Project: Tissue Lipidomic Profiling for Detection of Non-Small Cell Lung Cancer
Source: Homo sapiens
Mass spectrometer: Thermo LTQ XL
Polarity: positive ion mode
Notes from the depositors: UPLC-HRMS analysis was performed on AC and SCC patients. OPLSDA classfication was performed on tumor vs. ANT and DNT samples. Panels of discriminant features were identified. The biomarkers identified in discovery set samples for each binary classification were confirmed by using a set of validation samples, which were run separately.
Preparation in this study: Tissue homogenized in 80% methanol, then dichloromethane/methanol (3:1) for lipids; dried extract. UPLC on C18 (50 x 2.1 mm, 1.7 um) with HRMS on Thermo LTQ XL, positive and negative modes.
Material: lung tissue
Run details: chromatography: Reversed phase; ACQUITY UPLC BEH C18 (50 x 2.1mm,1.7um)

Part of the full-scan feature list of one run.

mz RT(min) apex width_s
761.385 0.41 2.7e6 4
248.149 0.43 8.5e6 4
160.133 0.43 2.6e6 16
296.214 0.43 2.2e6 4
457.277 0.43 2.1e6 6
258.110 0.43 1.4e6 14
393.209 0.47 7.1e6 6
232.154 0.47 6.7e6 13
243.183 0.47 6.2e6 6
437.236 0.47 6.0e6 6
203.150 0.47 6.0e6 11
218.139 0.47 5.7e6 10
146.118 0.47 4.4e6 13
481.262 0.47 4.2e6 6
525.288 0.47 3.3e6 6
751.396 0.47 2.3e6 6
446.056 0.47 1.6e6 9
520.333 0.47 1.6e6 11
188.128 0.47 1.6e6 19
172.094 0.47 1.5e6 7
569.314 0.47 1.3e6 6
189.123 0.47 8.6e5 8
344.186 0.47 7.4e5 9
126.022 0.49 8.9e6 15
191.040 0.49 7.6e6 9
148.112 0.49 7.5e6 11
184.094 0.49 7.0e6 9
305.157 0.49 6.8e6 7
291.070 0.49 6.6e6 8
349.183 0.49 6.4e6 6
226.951 0.49 6.1e6 7
181.010 0.49 5.8e6 7
152.057 0.49 5.5e6 9
226.105 0.49 5.2e6 8
214.006 0.49 5.0e6 7
166.123 0.49 5.0e6 13
192.024 0.49 4.8e6 9
585.288 0.49 4.4e6 11
150.014 0.49 4.2e6 6
164.029 0.49 4.0e6 7
160.034 0.49 3.7e6 7
207.014 0.49 3.7e6 8
174.039 0.49 3.2e6 9
182.081 0.49 3.2e6 15
136.048 0.49 2.8e6 9
177.025 0.49 2.7e6 7
229.980 0.49 2.7e6 8
114.066 0.49 2.5e6 18
217.105 0.49 2.3e6 6
148.004 0.49 2.1e6 8
150.104 0.49 2.1e6 10
246.170 0.49 1.9e6 11
498.239 0.49 1.8e6 6
432.280 0.49 1.7e6 15
190.013 0.49 1.7e6 5
192.999 0.49 1.7e6 8
570.305 0.49 1.6e6 7
199.991 0.49 1.5e6 7
410.186 0.49 1.5e6 7
388.254 0.49 1.4e6 17
178.009 0.49 1.4e6 7
260.949 0.49 1.3e6 5
242.019 0.49 1.3e6 6
188.035 0.49 1.2e6 7
476.307 0.49 1.2e6 14
105.104 0.49 1.1e6 15
253.056 0.49 1.0e6 5
773.377 0.49 9.5e5 9
237.973 0.49 8.9e5 6
300.202 0.49 6.8e5 7
210.050 0.51 8.9e6 7
175.002 0.51 7.7e6 6
207.149 0.51 7.2e6 11
112.896 0.51 6.7e6 6
232.897 0.51 6.3e6 6
321.131 0.51 5.8e6 8
297.194 0.51 5.8e6 6
233.165 0.51 5.5e6 11
150.977 0.51 5.3e6 7
307.044 0.51 5.3e6 8
270.978 0.51 5.2e6 7
200.068 0.51 4.4e6 7
162.050 0.51 3.9e6 7
260.186 0.51 3.4e6 13
279.204 0.51 3.2e6 6
191.077 0.51 3.0e6 9
201.934 0.51 3.0e6 6
150.058 0.51 2.9e6 15
248.871 0.51 2.7e6 7
197.101 0.51 2.6e6 15
196.984 0.51 2.5e6 7
194.115 0.51 2.4e6 7
119.090 0.51 2.3e6 21
219.083 0.51 2.3e6 9
328.246 0.51 2.1e6 9
114.893 0.51 2.0e6 8
284.220 0.51 2.0e6 7
180.003 0.51 1.8e6 8
134.019 0.51 1.8e6 9
242.079 0.51 1.8e6 7
136.076 0.51 1.7e6 19
229.131 0.51 1.5e6 5
273.136 0.51 1.4e6 7
257.162 0.51 1.4e6 7
304.212 0.51 1.4e6 9
396.157 0.51 1.3e6 7
167.031 0.51 1.3e6 10
169.058 0.51 1.3e6 11
366.160 0.51 1.3e6 6
182.058 0.51 1.2e6 7
306.081 0.51 1.2e6 6
250.868 0.51 1.1e6 6
152.022 0.51 1.0e6 7
302.925 0.51 9.4e5 5
215.965 0.51 9.2e5 7
212.957 0.51 8.8e5 7
254.173 0.51 8.7e5 5
120.003 0.51 8.5e5 5
328.015 0.51 8.3e5 6
194.920 0.51 7.3e5 7
307.115 0.51 7.2e5 5
262.238 0.53 7.3e6 13
137.071 0.53 6.7e6 16
313.168 0.53 5.3e6 8
242.925 0.53 5.2e6 9
286.951 0.53 3.8e6 8
226.024 0.53 3.2e6 7
192.040 0.53 3.1e6 7
277.105 0.53 3.1e6 9
122.925 0.53 3.1e6 9
295.178 0.53 2.4e6 8
236.162 0.53 2.1e6 8
166.951 0.53 1.8e6 6
207.998 0.53 1.8e6 8
356.277 0.53 1.7e6 10
207.051 0.53 1.5e6 9
165.055 0.53 1.3e6 18
265.141 0.53 1.2e6 7
331.116 0.53 1.2e6 5
291.207 0.53 1.2e6 11
264.844 0.53 1.1e6 6
312.041 0.53 1.1e6 6
268.225 0.53 1.1e6 5
598.262 0.53 1.1e6 13
268.202 0.53 1.0e6 10
283.175 0.53 9.5e5 10
273.167 0.53 7.0e5 5
312.252 0.55 2.7e6 13
104.110 0.55 2.4e6 9
306.264 0.55 2.2e6 13
258.899 0.55 1.9e6 8
293.160 0.55 1.8e6 9
229.155 0.55 1.5e6 18
381.167 0.55 1.4e6 5
365.172 0.55 1.3e6 6
397.162 0.55 1.2e6 8
104.112 0.55 1.1e6 6
178.024 0.55 9.9e5 7
328.225 0.55 9.7e5 7
146.060 0.55 8.5e5 6
312.192 0.55 7.9e5 8
148.060 0.56 5.5e6 18
228.196 0.56 5.3e6 11
250.178 0.56 3.5e6 7
147.076 0.56 3.4e6 17
570.245 0.56 2.9e6 6
266.152 0.56 2.4e6 7
369.169 0.56 2.0e6 13
186.112 0.56 1.9e6 20
366.204 0.56 1.8e6 8
554.272 0.56 1.8e6 7
350.230 0.56 1.5e6 12
344.228 0.56 1.5e6 13
234.168 0.56 1.0e6 8
213.075 0.56 9.9e5 10
105.114 0.56 9.1e5 9
472.360 0.58 8.5e6 11
518.311 0.58 7.7e6 8
479.359 0.58 7.3e6 7
130.050 0.58 4.5e6 19
288.217 0.58 4.2e6 11
105.070 0.58 4.0e6 8
465.027 0.58 3.7e6 10
192.138 0.58 3.5e6 13
334.295 0.58 3.3e6 26
518.275 0.58 2.6e6 7
516.387 0.58 2.5e6 11
530.274 0.58 2.4e6 8
476.264 0.58 2.2e6 9
316.248 0.58 2.0e6 9
214.180 0.58 1.9e6 12
488.301 0.58 1.8e6 9
349.198 0.58 1.7e6 8
235.057 0.58 1.5e6 9
352.246 0.58 1.5e6 7
167.090 0.58 1.5e6 10
200.164 0.58 1.4e6 28
556.264 0.58 1.2e6 6
147.117 0.58 1.0e6 20
588.254 0.58 1.0e6 8
